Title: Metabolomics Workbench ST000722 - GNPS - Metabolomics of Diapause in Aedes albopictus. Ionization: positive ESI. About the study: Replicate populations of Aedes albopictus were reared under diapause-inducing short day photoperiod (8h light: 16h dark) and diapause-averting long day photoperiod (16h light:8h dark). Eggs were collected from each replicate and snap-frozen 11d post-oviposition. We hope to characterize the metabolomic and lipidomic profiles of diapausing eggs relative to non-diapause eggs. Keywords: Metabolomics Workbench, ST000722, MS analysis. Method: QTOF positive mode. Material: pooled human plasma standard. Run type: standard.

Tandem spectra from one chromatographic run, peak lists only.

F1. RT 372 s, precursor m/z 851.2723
355.0713 ... 100, 371.0996 ... 83, 816.2144 ... 79, 356.0700 ... 78, 372.0997 ... 68, 446.1215 ... 45
445.1179 ... 40, 430.0908 ... 37, 429.0878 ... 31, 281.0513 ... 27, 341.0176 ... 27, 342.0167 ... 17
504.1057 ... 15, 520.1389 ... 14, 282.0525 ... 13, 223.0637 ... 11, 266.9984 ... 10, 297.0839 ... 10

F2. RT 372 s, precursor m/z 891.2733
891.2770 ... 100, 833.5821 ... 58, 806.5600 ... 12, 832.5854 ... 10, 808.5706 ... 8, 184.0698 ... 7
59.0627 ... 6, 806.5988 ... 5, 631.5632 ... 4, 614.5413 ... 3, 630.5609 ... 3, 86.0938 ... 2
820.5985 ... 2, 873.6639 ... 2, 185.0759 ... 2

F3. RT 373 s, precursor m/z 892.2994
807.5845 ... 100, 834.6083 ... 77, 874.6929 ... 38, 184.0750 ... 37, 834.5648 ... 30, 828.5562 ... 28
59.0628 ... 23, 874.6385 ... 19, 807.5403 ... 15, 833.5889 ... 13, 808.5754 ... 12, 185.0772 ... 6
71.0791 ... 4, 834.5323 ... 3, 832.5316 ... 3, 809.5610 ... 3, 86.1049 ... 3

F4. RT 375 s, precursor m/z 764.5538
623.5009 ... 100, 579.5330 ... 29, 184.0736 ... 16

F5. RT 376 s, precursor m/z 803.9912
783.5695 ... 100, 184.0723 ... 97, 782.5684 ... 74, 784.5685 ... 42, 745.4774 ... 32, 621.4788 ... 27
185.0757 ... 9, 621.5083 ... 4, 124.9989 ... 3, 745.5564 ... 3, 800.9949 ... 2

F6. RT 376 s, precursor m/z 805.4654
184.0736 ... 100, 746.4758 ... 93, 622.4854 ... 66, 782.5703 ... 41, 621.4796 ... 17, 745.4788 ... 11
783.5672 ... 8, 769.4783 ... 7, 645.4774 ... 5, 600.4980 ... 5, 146.9823 ... 4

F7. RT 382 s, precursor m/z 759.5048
184.0728 ... 100, 185.0752 ... 38, 757.1533 ... 17, 125.0002 ... 11, 184.9612 ... 6, 86.0980 ... 4
497.3426 ... 4, 496.3380 ... 3, 184.8561 ... 3, 576.5049 ... 3, 166.0626 ... 2

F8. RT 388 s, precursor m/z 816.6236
758.5678 ... 100, 816.6131 ... 29, 184.0733 ... 14

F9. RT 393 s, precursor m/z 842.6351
784.5815 ... 100, 842.6292 ... 32, 184.0733 ... 11

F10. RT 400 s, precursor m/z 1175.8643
784.5785 ... 100, 1175.8573 ... 89, 785.5897 ... 60, 808.5778 ... 31, 758.5668 ... 26, 766.5735 ... 23
807.5732 ... 23, 759.5583 ... 22, 806.5560 ... 17, 782.5618 ... 17, 767.5768 ... 16, 781.5557 ... 15
184.0735 ... 15, 809.5810 ... 13, 760.5829 ... 10, 786.5872 ... 7, 783.5461 ... 6, 780.5573 ... 5

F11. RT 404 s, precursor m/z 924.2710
924.2700 ... 100, 355.0704 ... 29, 371.1014 ... 27, 429.0896 ... 23, 445.1198 ... 18, 889.2325 ... 17
341.0181 ... 9, 281.0511 ... 7, 503.1051 ... 4, 519.1392 ... 3, 267.0002 ... 3, 223.0633 ... 2
297.0824 ... 2, 415.0376 ... 1, 651.1415 ... 1, 221.0835 ... 1, 577.1242 ... 1, 873.1929 ... 1

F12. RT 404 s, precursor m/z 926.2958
891.2268 ... 100, 355.0711 ... 81, 371.1017 ... 77, 431.0854 ... 53, 429.0891 ... 53, 357.0676 ... 46
373.1000 ... 44, 372.1014 ... 40, 356.0704 ... 39, 445.1191 ... 37, 447.1190 ... 36, 430.0899 ... 34
341.0174 ... 25, 446.1227 ... 25, 281.0514 ... 21, 343.0146 ... 15, 342.0195 ... 12, 266.9983 ... 11

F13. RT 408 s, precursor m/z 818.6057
818.6038 ... 100, 760.5836 ... 19, 184.0736 ... 19, 815.9958 ... 1

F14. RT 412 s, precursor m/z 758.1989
184.0737 ... 100, 185.0761 ... 5, 756.1533 ... 3, 125.0005 ... 3

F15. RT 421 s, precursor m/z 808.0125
184.0727 ... 100, 787.6058 ... 94, 749.5107 ... 76, 786.6014 ... 66, 625.5153 ... 41, 788.6104 ... 36
603.5361 ... 12, 185.0784 ... 10, 146.9807 ... 4, 124.9986 ... 3

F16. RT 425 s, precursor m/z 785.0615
184.0733 ... 100, 185.0767 ... 7, 785.0633 ... 5, 782.5578 ... 4, 125.0000 ... 3, 761.5791 ... 3
760.5841 ... 3

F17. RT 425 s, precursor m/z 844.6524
786.5988 ... 100, 844.6457 ... 25, 184.0732 ... 11

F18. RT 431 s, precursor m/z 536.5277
536.5311 ... 100, 265.2719 ... 28, 264.2684 ... 15, 266.2756 ... 14, 518.5191 ... 7, 283.2831 ... 3
253.2703 ... 3, 284.2836 ... 2, 281.0519 ... 2, 506.5199 ... 2, 252.2686 ... 2, 282.2783 ... 1
503.1098 ... 1, 254.2762 ... 1, 271.2843 ... 1, 341.0188 ... 1, 519.1374 ... 1

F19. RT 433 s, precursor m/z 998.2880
998.2847 ... 100, 371.1009 ... 34, 355.0698 ... 30, 429.0882 ... 26, 445.1194 ... 23, 963.2499 ... 21
503.1060 ... 14, 281.0510 ... 11, 341.0174 ... 11, 519.1382 ... 5, 266.9987 ... 3, 297.0818 ... 3
223.0623 ... 2, 415.0362 ... 2, 221.0835 ... 2, 947.2181 ... 1, 741.1940 ... 1, 725.1622 ... 1

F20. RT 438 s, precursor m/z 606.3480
279.1143 ... 100, 336.1810 ... 89, 280.1177 ... 84, 335.1770 ... 69, 272.2088 ... 44, 223.0513 ... 38
550.2568 ... 36, 271.2059 ... 35, 494.1925 ... 23, 224.0548 ... 21, 297.1254 ... 17, 215.1424 ... 15
298.1282 ... 15, 343.0857 ... 14, 216.1454 ... 14, 344.0884 ... 12, 604.3879 ... 12, 241.0618 ... 11

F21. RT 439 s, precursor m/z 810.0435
184.0730 ... 100, 808.0161 ... 4, 750.5358 ... 3, 124.9986 ... 2

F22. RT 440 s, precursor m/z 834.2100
834.2188 ... 100, 775.5235 ... 40, 651.5341 ... 34, 371.1022 ... 26, 184.0726 ... 25, 355.0710 ... 23
445.1210 ... 11, 429.0853 ... 9, 281.0501 ... 7, 341.0200 ... 6, 629.5594 ... 5, 267.0016 ... 4
831.9263 ... 4, 297.0832 ... 3, 146.9821 ... 3, 223.0670 ... 3

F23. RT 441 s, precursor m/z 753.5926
362.2769 ... 100, 361.2733 ... 91, 392.2915 ... 72, 612.5411 ... 71, 393.2948 ... 63, 735.5480 ... 12
485.2840 ... 11, 484.2805 ... 8, 203.1786 ... 6, 611.5378 ... 5, 294.3146 ... 5, 307.3001 ... 5
295.3169 ... 5, 308.3021 ... 4, 269.2256 ... 4, 751.1586 ... 4, 467.3293 ... 3, 270.2281 ... 3

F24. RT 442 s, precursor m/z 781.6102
781.6133 ... 100, 722.5411 ... 21, 598.5519 ... 11, 640.5654 ... 3, 184.0723 ... 1, 388.2894 ... 1
389.2953 ... 1

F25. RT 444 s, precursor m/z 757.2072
739.6243 ... 100, 184.0728 ... 48, 577.5767 ... 46, 738.6193 ... 37, 576.5725 ... 28, 616.5704 ... 25
236.2379 ... 18, 615.5583 ... 14, 264.2661 ... 13, 559.5565 ... 12, 614.5471 ... 8, 595.5786 ... 7
237.2382 ... 5, 265.2679 ... 5, 594.5839 ... 4, 282.2825 ... 4, 558.5706 ... 4, 738.6602 ... 3

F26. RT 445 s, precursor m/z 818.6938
760.5895 ... 100, 759.5298 ... 96, 184.0734 ... 40, 635.5339 ... 19, 758.5005 ... 6, 613.5502 ... 5

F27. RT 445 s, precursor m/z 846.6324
846.6378 ... 100, 788.6140 ... 29, 184.0730 ... 13, 787.5941 ... 1, 763.6004 ... 1, 787.6324 ... 1

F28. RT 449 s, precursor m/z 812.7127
184.0730 ... 100, 185.0757 ... 34, 794.6589 ... 16, 810.0695 ... 11, 125.0003 ... 7, 86.0977 ... 2

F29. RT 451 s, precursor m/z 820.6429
762.5982 ... 100, 184.0727 ... 38, 761.5463 ... 3

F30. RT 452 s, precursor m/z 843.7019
785.6462 ... 100, 184.0722 ... 15, 785.5666 ... 3

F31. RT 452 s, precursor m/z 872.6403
872.6497 ... 100, 814.6227 ... 13, 184.0729 ... 11, 789.6206 ... 3, 785.6457 ... 1, 813.6026 ... 1

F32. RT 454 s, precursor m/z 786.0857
184.0731 ... 100, 185.0751 ... 3, 124.9999 ... 3, 767.6436 ... 3

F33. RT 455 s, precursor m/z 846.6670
788.6141 ... 100, 184.0730 ... 14

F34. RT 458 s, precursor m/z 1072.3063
1072.3011 ... 100, 371.1002 ... 36, 355.0688 ... 32, 1037.2668 ... 30, 445.1186 ... 28, 429.0871 ... 25
503.1058 ... 14, 281.0502 ... 10, 341.0169 ... 10, 519.1365 ... 6, 577.1241 ... 4, 266.9978 ... 3
1021.2270 ... 3, 297.0811 ... 3, 221.0834 ... 3, 415.0345 ... 2, 223.0625 ... 2, 815.2098 ... 2

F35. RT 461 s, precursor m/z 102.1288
102.1287 ... 100, 60.0471 ... 97, 60.0832 ... 17, 84.0826 ... 3

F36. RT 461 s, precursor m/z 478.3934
478.3863 ... 100, 88.1120 ... 93, 443.2426 ... 9, 445.3950 ... 5

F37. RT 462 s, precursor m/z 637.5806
602.5198 ... 100, 340.2921 ... 17, 339.2890 ... 15, 338.2771 ... 15, 620.5313 ... 14, 337.2736 ... 14

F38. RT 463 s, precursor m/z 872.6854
814.6315 ... 100, 184.0724 ... 14

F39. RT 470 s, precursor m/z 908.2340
908.2354 ... 100, 371.1005 ... 17, 355.0713 ... 15, 445.1189 ... 11, 429.0889 ... 8, 341.0180 ... 6
281.0513 ... 5, 297.0851 ... 2, 850.6624 ... 2, 267.0008 ... 2, 519.1331 ... 1, 223.0632 ... 1
503.1080 ... 1, 521.1157 ... 1, 849.6550 ... 1, 207.0338 ... 1, 299.0598 ... 1

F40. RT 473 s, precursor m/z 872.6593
814.6837 ... 100, 872.6617 ... 19, 184.0735 ... 15, 813.6870 ... 6

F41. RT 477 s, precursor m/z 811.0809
751.5776 ... 100, 627.5807 ... 72, 184.0724 ... 45, 792.6682 ... 44, 630.6146 ... 22, 752.5829 ... 17
264.2664 ... 11, 793.6746 ... 10, 626.5801 ... 10, 750.5712 ... 8, 628.5846 ... 6, 612.6097 ... 5
648.6310 ... 3, 631.6201 ... 3, 787.6793 ... 3

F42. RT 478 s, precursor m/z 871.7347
813.6806 ... 100, 871.7278 ... 19, 184.0726 ... 15

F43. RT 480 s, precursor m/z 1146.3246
1146.3236 ... 100, 1111.2887 ... 29, 371.1010 ... 27, 355.0699 ... 25, 429.0883 ... 24, 445.1196 ... 22
503.1064 ... 10, 281.0511 ... 8, 341.0179 ... 8, 519.1363 ... 5, 1095.2510 ... 3, 577.1251 ... 3
266.9990 ... 3, 221.0841 ... 2, 297.0821 ... 2, 651.1412 ... 2, 415.0354 ... 2, 889.2317 ... 2

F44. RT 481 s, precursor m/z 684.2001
684.2018 ... 100, 429.0881 ... 32, 341.0187 ... 21, 355.0693 ... 14, 221.0842 ... 5, 281.0507 ... 4
207.0327 ... 3, 400.9842 ... 3, 267.0002 ... 2, 147.0656 ... 2, 295.1052 ... 2, 489.0518 ... 1
445.1238 ... 1, 475.0031 ... 1, 324.9879 ... 1, 73.0482 ... 1

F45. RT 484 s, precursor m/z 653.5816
618.5527 ... 100, 59.0641 ... 90, 356.2773 ... 73, 576.4968 ... 71, 380.2833 ... 50, 408.3205 ... 45
635.6207 ... 37, 356.3184 ... 35, 355.2847 ... 35, 311.2944 ... 32, 355.2741 ... 28, 435.3308 ... 23
312.2845 ... 20, 298.2733 ... 19, 123.1149 ... 12, 161.1274 ... 9, 548.4565 ... 9, 353.2671 ... 7

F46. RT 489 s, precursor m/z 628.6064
628.5984 ... 100, 262.2527 ... 14, 264.2696 ... 11, 593.5370 ... 9, 610.5906 ... 7, 411.3464 ... 4
280.2672 ... 3, 339.2882 ... 3, 340.2872 ... 2, 341.2943 ... 2, 328.2953 ... 2, 598.5781 ... 2
439.3932 ... 2, 252.2677 ... 1, 282.2765 ... 1, 611.5378 ... 1, 439.3692 ... 1, 329.2874 ... 1

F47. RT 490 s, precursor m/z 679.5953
679.5910 ... 100, 59.0626 ... 10, 369.3522 ... 3, 662.5526 ... 3, 379.2845 ... 3, 383.3151 ... 3
662.4480 ... 2, 574.4832 ... 2, 381.2964 ... 2, 602.5103 ... 1, 384.3154 ... 1, 382.3032 ... 1
662.5139 ... 1, 602.5343 ... 1, 546.4758 ... 1, 408.3126 ... 1, 462.3682 ... 1, 311.2319 ... 1

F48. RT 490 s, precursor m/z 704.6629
704.6652 ... 100, 184.0728 ... 27, 370.3537 ... 17, 369.3486 ... 14, 59.0635 ... 8, 185.0755 ... 6
336.2261 ... 6, 335.2171 ... 6, 628.5975 ... 4, 686.5758 ... 3, 702.3586 ... 3, 318.2118 ... 3
317.2024 ... 2, 565.3848 ... 2, 317.2166 ... 2, 335.2351 ... 1, 686.5263 ... 1, 155.1072 ... 1

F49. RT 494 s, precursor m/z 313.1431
149.0233 ... 100, 91.0554 ... 62, 313.1443 ... 44, 205.0836 ... 28, 239.0681 ... 8, 65.0467 ... 3
95.0876 ... 3, 69.0733 ... 2, 263.2311 ... 2

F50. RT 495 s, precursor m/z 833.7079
833.6989 ... 100, 184.0731 ... 12, 774.5608 ... 4, 798.6559 ... 3, 775.6252 ... 2, 650.5201 ... 2
650.5744 ... 2, 798.6846 ... 1, 386.2762 ... 1, 775.6608 ... 1, 385.2742 ... 1, 774.5053 ... 1
774.6106 ... 1, 692.6060 ... 1, 448.3583 ... 1, 185.0742 ... 1, 598.4736 ... 1

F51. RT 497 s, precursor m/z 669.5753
669.5706 ... 100, 59.0627 ... 12, 312.3006 ... 7, 651.6087 ... 4, 651.6627 ... 4, 634.5792 ... 4
633.6302 ... 4

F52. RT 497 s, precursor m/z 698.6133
369.3489 ... 100, 663.5640 ... 22, 370.3560 ... 15, 371.3601 ... 11, 295.2266 ... 9, 282.2764 ... 7
680.5788 ... 4, 287.2754 ... 4, 161.1327 ... 3, 233.2339 ... 3, 663.5977 ... 2, 259.2367 ... 2
425.3267 ... 2, 680.6519 ... 2, 88.1140 ... 2, 467.3991 ... 2, 294.2171 ... 2, 203.1741 ... 2

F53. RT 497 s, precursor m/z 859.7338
801.6807 ... 100, 184.0723 ... 12

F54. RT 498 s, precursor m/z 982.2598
982.2524 ... 100, 371.1003 ... 14, 355.0680 ... 13, 445.1203 ... 10, 429.0860 ... 6, 341.0175 ... 4
281.0487 ... 3, 503.1026 ... 3, 266.9944 ... 3, 922.6683 ... 2, 922.6237 ... 2, 415.0521 ... 2
297.0819 ... 2, 965.7433 ... 2, 964.7840 ... 1, 282.2708 ... 1, 819.5342 ... 1, 519.1400 ... 1

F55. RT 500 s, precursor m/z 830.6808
184.0729 ... 100, 668.6485 ... 48, 824.6638 ... 26, 772.5992 ... 24, 185.0758 ... 20, 823.6599 ... 16
825.6813 ... 15, 647.4952 ... 14, 771.4942 ... 13, 787.5480 ... 12, 650.6559 ... 11, 824.6965 ... 11
823.6865 ... 10, 493.4298 ... 8, 650.6349 ... 8, 186.0789 ... 8, 795.6729 ... 7, 812.6748 ... 7

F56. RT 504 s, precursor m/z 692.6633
692.6587 ... 100, 414.2699 ... 38, 413.2652 ... 26, 301.1407 ... 12, 369.3518 ... 11, 674.6325 ... 9
302.1448 ... 8, 280.2635 ... 6, 657.5676 ... 6, 454.4232 ... 5, 675.5668 ... 5, 307.1917 ... 5
675.5078 ... 4, 59.0624 ... 3, 577.5120 ... 2, 263.2380 ... 2, 397.3267 ... 2, 454.4365 ... 2

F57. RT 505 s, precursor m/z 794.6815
794.6814 ... 100, 264.2704 ... 13, 614.6282 ... 6, 184.0731 ... 6, 759.6505 ... 4, 616.6493 ... 2
632.6477 ... 2, 577.5116 ... 2, 132.1394 ... 2, 252.2689 ... 1, 735.5664 ... 1, 503.4310 ... 1
741.6266 ... 1, 616.6251 ... 1, 735.5153 ... 1, 605.5400 ... 1, 282.2919 ... 1, 735.5367 ... 1

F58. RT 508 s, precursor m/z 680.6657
663.4504 ... 100, 680.6611 ... 77, 607.3898 ... 31, 551.3256 ... 23, 495.2624 ... 23, 381.3004 ... 12
383.3128 ... 10, 59.0629 ... 9, 463.3754 ... 6, 519.4416 ... 6, 369.3508 ... 4, 439.2028 ... 4
603.5376 ... 3, 547.4703 ... 3, 575.5018 ... 3, 407.3129 ... 3, 604.6037 ... 3, 491.4075 ... 2

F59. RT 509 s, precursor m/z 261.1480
98.9761 ... 100, 140.0017 ... 68, 160.0060 ... 62, 99.9861 ... 39, 226.1416 ... 29, 159.0327 ... 25
158.9945 ... 12

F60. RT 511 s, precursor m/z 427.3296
427.3322 ... 100, 418.3142 ... 10, 162.9436 ... 10, 165.0943 ... 9, 297.2448 ... 6, 139.1157 ... 3
